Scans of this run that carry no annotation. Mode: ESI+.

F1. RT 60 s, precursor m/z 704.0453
**50-100%** 644.009
**5-20%** 645.009
**0-5%** 602.016, 646.009

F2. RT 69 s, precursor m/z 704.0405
**50-100%** 644.011
**5-20%** 645.013
**0-5%** 646.016

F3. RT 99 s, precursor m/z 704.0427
**50-100%** 644.011
**5-20%** 645.014
**0-5%** 582.013

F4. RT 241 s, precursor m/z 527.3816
**50-100%** 154.122, 171.147
**20-50%** 170.115
**5-20%** 152.106, 153.138, 155.125, 172.134, 305.222, 306.207, 323.235, 324.218, 340.258, 341.241, 342.252

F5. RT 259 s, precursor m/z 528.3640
**50-100%** 154.122, 171.148
**20-50%** 323.230, 341.243
**5-20%** 155.124, 170.117, 172.150, 305.224, 324.220, 342.248
**0-5%** 152.106, 153.137, 168.139, 306.207

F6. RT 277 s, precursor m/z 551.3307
**50-100%** 551.331
**20-50%** 364.212
**5-20%** 210.109, 337.097, 365.212

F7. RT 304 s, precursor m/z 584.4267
**50-100%** 182.153, 196.168, 199.180, 213.195
**20-50%** 369.273
**5-20%** 181.171, 183.155, 185.165, 198.147, 200.180, 333.253, 379.300, 380.281, 397.305

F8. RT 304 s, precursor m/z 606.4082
**50-100%** 606.410
**5-20%** 391.258, 419.279, 420.288
**0-5%** 405.280

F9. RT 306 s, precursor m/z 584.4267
**50-100%** 168.137, 171.149, 185.164, 210.184
**20-50%** 154.121, 186.169, 227.211, 355.256, 369.276, 379.295, 397.306
**5-20%** 211.186, 351.266, 380.284

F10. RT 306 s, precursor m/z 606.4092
**50-100%** 606.409
**5-20%** 199.182, 213.190, 377.242, 391.256, 405.278, 419.293
**0-5%** 378.251, 392.253

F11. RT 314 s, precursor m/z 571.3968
**50-100%** 154.122, 172.133
**5-20%** 155.107, 155.126, 171.100, 173.136, 306.207, 324.215, 348.255, 366.257, 384.275
**0-5%** 125.096, 342.229

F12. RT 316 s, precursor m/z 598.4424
**50-100%** 182.153, 199.180
**20-50%** 196.170, 213.195, 351.261, 411.319
**5-20%** 181.167, 200.179, 210.184, 369.276, 370.274, 393.315, 394.294, 412.324

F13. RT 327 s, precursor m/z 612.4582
**50-100%** 196.168, 213.196
**20-50%** 185.163, 210.185, 383.289
**5-20%** 197.173, 214.194, 227.211, 347.270, 365.280, 389.317, 397.303, 407.323, 425.335

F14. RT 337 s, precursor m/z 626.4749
**50-100%** 623.031
**20-50%** 624.034
**5-20%** 182.153, 196.168, 199.178, 213.194, 541.013
**0-5%** 411.320, 425.332, 456.989, 476.990, 478.998, 540.007, 622.025

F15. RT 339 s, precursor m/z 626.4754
**50-100%** 623.033
**20-50%** 210.184, 624.032
**5-20%** 185.163, 196.165, 213.195, 227.210, 383.287, 397.304, 439.349, 541.007, 622.026
**0-5%** 168.138, 197.172

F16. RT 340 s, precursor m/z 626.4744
**50-100%** 623.033
**20-50%** 624.031
**5-20%** 196.167, 213.195, 541.009
**0-5%** 393.969, 394.975, 414.988, 416.963, 456.994, 476.994, 478.997, 542.010, 559.017

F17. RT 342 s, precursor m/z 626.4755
**50-100%** 623.032
**5-20%** 171.148, 478.993, 541.009, 559.018, 624.034
**0-5%** 154.121, 182.153, 199.181, 238.215, 476.993, 540.001, 542.011, 622.029

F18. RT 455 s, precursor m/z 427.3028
**50-100%** 427.301
**5-20%** 311.293
**0-5%** 336.214

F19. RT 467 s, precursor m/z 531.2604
**50-100%** 531.260
**20-50%** 278.244
**5-20%** 319.107, 375.174, 376.181
**0-5%** 432.234

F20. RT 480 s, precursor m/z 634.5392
**50-100%** 353.266
**20-50%** 304.260
**5-20%** 154.123, 171.150, 305.262, 338.237, 354.268, 519.259
**0-5%** 339.247, 355.275, 356.204, 356.279, 374.211, 567.269

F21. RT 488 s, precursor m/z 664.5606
**50-100%** 171.148
**20-50%** 154.121, 383.287
**5-20%** 136.060, 172.151, 182.154, 196.170, 213.195, 347.273, 365.278, 366.261, 419.382, 435.390, 436.405

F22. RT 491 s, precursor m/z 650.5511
**50-100%** 259.169
**5-20%** 154.124, 171.148, 203.104, 337.106
**0-5%** 172.133, 260.174

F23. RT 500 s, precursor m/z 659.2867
**50-100%** 659.286
**5-20%** 166.505
**0-5%** 391.175

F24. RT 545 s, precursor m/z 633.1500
**50-100%** 633.149
**0-5%** 223.064, 287.011, 346.794, 355.073, 357.066

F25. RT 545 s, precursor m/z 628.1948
**50-100%** 223.062, 285.009, 299.065, 355.066
**20-50%** 225.039, 266.999, 281.051, 356.068, 357.062, 359.029, 431.112, 625.031
**5-20%** 301.057, 371.093

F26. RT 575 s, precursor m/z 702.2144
**50-100%** 355.067, 371.094
**20-50%** 223.064, 226.047, 281.046, 299.061, 341.019, 356.072, 359.022, 429.090, 644.016
**5-20%** 268.000, 300.063, 373.096

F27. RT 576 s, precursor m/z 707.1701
**50-100%** 707.169
**0-5%** 357.066

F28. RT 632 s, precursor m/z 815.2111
**50-100%** 355.068
**20-50%** 221.081, 239.093, 281.048, 299.060, 300.063, 356.067, 359.029, 415.033
**5-20%** 149.042, 167.055, 282.050, 285.007, 357.064

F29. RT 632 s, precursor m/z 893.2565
**50-100%** 355.069
**20-50%** 299.061, 356.070, 371.100, 429.085
**5-20%** 223.062, 239.094, 281.049, 285.008, 341.016, 357.066, 359.027, 415.037, 430.089

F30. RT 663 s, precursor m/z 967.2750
**50-100%** 355.069, 429.089
**20-50%** 299.061, 356.068, 357.065, 359.028, 371.101
**5-20%** 223.064, 281.048, 285.008, 341.015, 372.102, 430.087, 431.084

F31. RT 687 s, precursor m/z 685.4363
**50-100%** 685.435

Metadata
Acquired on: maXis
Run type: blank
Method: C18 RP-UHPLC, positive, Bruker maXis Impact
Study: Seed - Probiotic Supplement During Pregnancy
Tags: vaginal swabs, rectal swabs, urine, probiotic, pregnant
